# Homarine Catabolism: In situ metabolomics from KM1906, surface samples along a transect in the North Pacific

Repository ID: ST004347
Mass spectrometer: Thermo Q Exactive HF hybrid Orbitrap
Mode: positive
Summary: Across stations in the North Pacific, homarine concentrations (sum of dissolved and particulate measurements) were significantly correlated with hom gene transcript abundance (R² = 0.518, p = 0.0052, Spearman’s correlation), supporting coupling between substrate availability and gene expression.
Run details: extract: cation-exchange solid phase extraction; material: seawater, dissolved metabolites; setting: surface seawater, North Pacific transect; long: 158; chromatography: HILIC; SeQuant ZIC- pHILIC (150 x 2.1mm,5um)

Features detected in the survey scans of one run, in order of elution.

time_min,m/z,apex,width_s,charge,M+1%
20.10,227.561,1.5e4,17,-,-
20.10,213.078,1.5e4,30,-,-
20.11,217.950,3.0e4,186,-,-
20.11,107.061,2.0e4,8,-,-
20.11,207.018,1.9e4,32,-,-
20.11,102.055,1.7e4,15,-,-
20.13,452.881,6.0e4,159,-,-
20.13,122.072,3.6e4,146,-,-
20.13,346.982,1.9e4,81,-,-
20.13,473.898,1.9e4,8,-,-
20.13,227.556,1.9e4,47,-,-
20.13,148.112,1.7e4,58,-,-
20.13,72.045,1.6e4,24,-,-
20.16,128.082,1.6e4,101,-,-
20.18,113.046,1.9e4,16,-,-
20.19,74.061,7.3e4,319,-,-
20.19,104.107,1.8e4,80,-,-
20.19,178.123,1.6e4,32,-,-
20.19,213.160,1.5e4,22,-,-
20.21,111.117,1.9e4,80,-,-
20.21,93.070,1.8e4,39,-,-
20.22,169.086,1.7e4,47,-,-
20.24,169.122,3.8e4,105,-,-
20.24,370.982,2.0e4,57,-,-
20.24,126.092,1.5e4,6,-,-
20.24,276.921,1.5e4,41,-,-
20.26,156.991,2.3e4,113,-,-
20.26,166.050,1.7e4,47,-,-
20.27,181.122,4.0e4,359,-,-
20.27,186.953,3.8e4,185,-,-
20.27,176.962,2.4e4,25,-,-
20.27,170.118,1.7e4,14,-,-
20.29,164.971,1.8e4,206,-,-
20.29,122.060,1.6e4,64,-,-
20.29,249.185,1.5e4,23,-,-
20.29,221.017,1.5e4,41,-,-
20.30,208.935,3.9e4,106,-,-
20.32,294.952,4.7e4,213,-,-
20.33,275.928,3.2e4,80,-,-
20.33,140.082,3.1e4,11,-,-
20.33,298.902,2.7e4,9,-,-
20.33,311.945,1.8e4,33,-,-
20.33,274.959,1.7e4,5,-,-
20.35,124.042,2.2e4,23,-,-
20.35,179.010,2.1e4,42,-,-
20.35,195.088,1.7e4,37,-,-
20.36,274.894,3.4e4,148,-,-
20.36,182.027,1.5e4,15,-,-
20.38,77.039,4.1e4,43,-,-
20.38,153.128,1.6e4,17,-,-
20.41,124.041,2.2e4,8,-,-
20.41,117.066,1.7e4,23,-,-
20.41,230.140,1.6e4,32,-,-
20.43,107.967,2.0e4,97,-,-
20.43,227.559,1.7e4,37,-,-
20.43,172.116,1.6e4,31,-,-
20.46,234.134,2.1e4,120,-,-
20.47,141.051,5.9e4,77,-,-
20.49,356.881,3.9e4,174,-,-
20.49,280.900,3.2e4,128,-,-
20.51,280.911,1.7e4,23,-,-
20.52,198.944,2.1e4,40,-,-
20.52,129.091,1.6e4,62,-,-
20.54,238.898,1.8e4,16,-,-
20.54,333.056,1.6e4,24,-,-
20.55,139.112,2.2e4,147,-,-
20.55,362.929,1.7e4,28,-,-
20.57,123.117,3.5e4,189,-,-
20.57,130.967,1.6e4,11,-,-
20.57,356.280,1.5e4,39,-,-
20.58,210.930,2.0e4,88,-,-
20.58,123.081,1.7e4,18,-,-
20.58,456.883,1.6e4,24,-,-
20.62,183.975,1.7e4,40,-,-
20.63,149.060,4.1e4,151,-,-
20.63,102.055,1.5e4,18,-,-
20.65,124.041,2.1e4,40,-,-
20.65,496.872,1.9e4,26,-,-
20.68,100.025,2.1e4,35,-,-
20.69,315.921,3.6e4,132,-,-
20.69,128.107,2.1e4,87,-,-
20.69,239.128,1.6e4,69,-,-
20.69,246.923,1.5e4,23,-,-
20.71,191.128,1.6e4,90,-,-
20.72,188.948,2.0e4,72,-,-
20.72,204.923,1.9e4,22,-,-
20.72,398.914,1.7e4,12,-,-
20.72,127.112,1.6e4,17,-,-
20.76,148.112,1.8e4,19,-,-
20.76,303.903,1.5e4,76,-,-
20.77,236.072,8.5e4,122,1,18
20.77,111.067,8.1e4,240,-,-
20.77,85.052,7.2e4,13,-,-
20.77,96.056,6.7e4,22,-,-
20.77,375.938,4.9e4,130,-,-
20.77,418.894,4.0e4,113,-,-
20.77,335.979,2.2e4,66,-,-
20.77,129.091,2.0e4,22,-,-
20.77,156.077,1.6e4,23,-,-
20.77,213.282,1.5e4,41,-,-
20.79,218.936,8.1e4,195,-,-
20.79,110.072,5.1e4,141,-,-
20.79,127.073,3.9e4,24,-,-
20.79,137.057,3.7e4,13,-,-
20.79,97.051,3.6e4,7,-,-
20.79,378.902,3.2e4,36,-,-
20.79,123.056,3.2e4,21,-,-
20.79,378.863,2.9e4,49,-,-
20.79,86.097,2.3e4,14,-,-
20.79,135.067,2.2e4,36,-,-
20.79,143.011,1.9e4,133,-,-
20.79,216.160,1.9e4,64,-,-
20.79,139.075,1.9e4,122,-,-
20.79,302.882,1.9e4,67,-,-
20.79,109.076,1.8e4,93,-,-
20.79,453.881,1.8e4,66,-,-
20.79,480.859,1.7e4,9,-,-
20.79,139.050,1.6e4,11,-,-
20.79,214.902,1.6e4,12,-,-
20.80,160.023,3.5e4,120,-,-
20.80,536.864,3.0e4,68,-,-
20.80,186.149,2.9e4,150,-,-
20.80,115.051,2.3e4,121,-,-
20.80,222.950,1.7e4,7,-,-
20.80,84.081,1.7e4,10,-,-
20.82,105.045,3.5e4,12,-,-
20.82,304.248,2.7e4,209,-,-
20.82,91.030,1.8e4,18,-,-
20.82,122.060,1.7e4,27,-,-
20.83,87.056,4.0e4,88,-,-
20.83,126.066,3.0e4,53,-,-
20.83,152.128,2.8e4,125,-,-
20.83,124.041,2.6e4,46,-,-
20.83,97.065,2.4e4,41,-,-
20.83,195.088,2.0e4,34,-,-
20.83,198.950,1.8e4,38,-,-
20.83,121.101,1.7e4,41,-,-
20.83,154.086,1.7e4,11,-,-
20.83,227.201,1.6e4,13,-,-
20.83,334.090,1.5e4,16,-,-
20.85,300.885,7.2e4,178,-,-
20.85,236.113,5.6e4,251,-,-
20.85,93.022,5.3e4,287,-,-
20.85,122.007,5.2e4,222,-,-
20.85,107.086,4.7e4,143,-,-
20.85,351.938,3.8e4,85,-,-
20.85,230.085,3.0e4,144,-,-
20.85,218.985,2.3e4,35,-,-
20.85,113.046,2.2e4,20,-,-
20.85,304.937,2.1e4,186,-,-
20.85,380.859,2.1e4,77,-,-
20.85,125.082,2.0e4,142,-,-
20.85,128.082,1.9e4,20,-,-
20.85,173.081,1.6e4,25,-,-
20.86,143.107,2.4e4,138,-,-
20.86,502.881,2.4e4,103,-,-
20.86,105.034,2.2e4,187,-,-
20.86,212.165,1.9e4,131,-,-
20.86,296.927,1.7e4,50,-,-
20.88,340.268,1.9e4,52,-,-
20.88,108.045,1.8e4,29,-,-
20.88,71.050,1.7e4,85,-,-
20.88,109.065,1.7e4,105,-,-
20.88,92.071,1.5e4,30,-,-
20.88,178.123,1.5e4,27,-,-
20.90,223.097,6.6e4,526,-,-
20.90,84.056,5.4e4,152,-,-
20.90,217.107,4.4e4,124,-,-
20.90,236.909,1.8e4,24,-,-
20.90,261.144,1.8e4,96,-,-
20.90,127.112,1.7e4,64,-,-
20.90,104.107,1.6e4,56,-,-
20.90,136.076,1.5e4,27,-,-
20.90,67.042,1.5e4,34,-,-
20.91,159.030,5.2e4,124,-,-
20.91,180.940,2.3e4,139,-,-
20.91,236.898,2.3e4,29,-,-
20.93,136.950,7.9e4,80,-,-
20.93,226.054,5.0e4,79,-,-
20.93,322.867,2.1e4,90,-,-
20.93,100.040,1.8e4,188,-,-
20.93,333.056,1.7e4,27,-,-
20.93,102.055,1.7e4,26,-,-
20.93,166.050,1.6e4,38,-,-
20.93,204.913,1.5e4,39,-,-
20.94,260.881,1.9e4,18,-,-
20.94,496.871,1.7e4,5,-,-
20.94,420.332,1.7e4,55,-,-
20.94,373.946,1.7e4,48,-,-
20.96,136.022,6.8e4,265,-,-
20.96,77.039,4.6e4,31,-,-
20.96,171.102,2.3e4,36,-,-
20.96,159.149,2.0e4,42,-,-
20.96,75.094,1.6e4,17,-,-
20.96,257.968,1.6e4,7,-,-
20.97,238.898,2.2e4,34,-,-
20.97,171.960,2.0e4,21,-,-
20.97,93.070,1.6e4,39,-,-
20.99,84.045,2.0e4,40,-,-
20.99,172.116,1.6e4,19,-,-
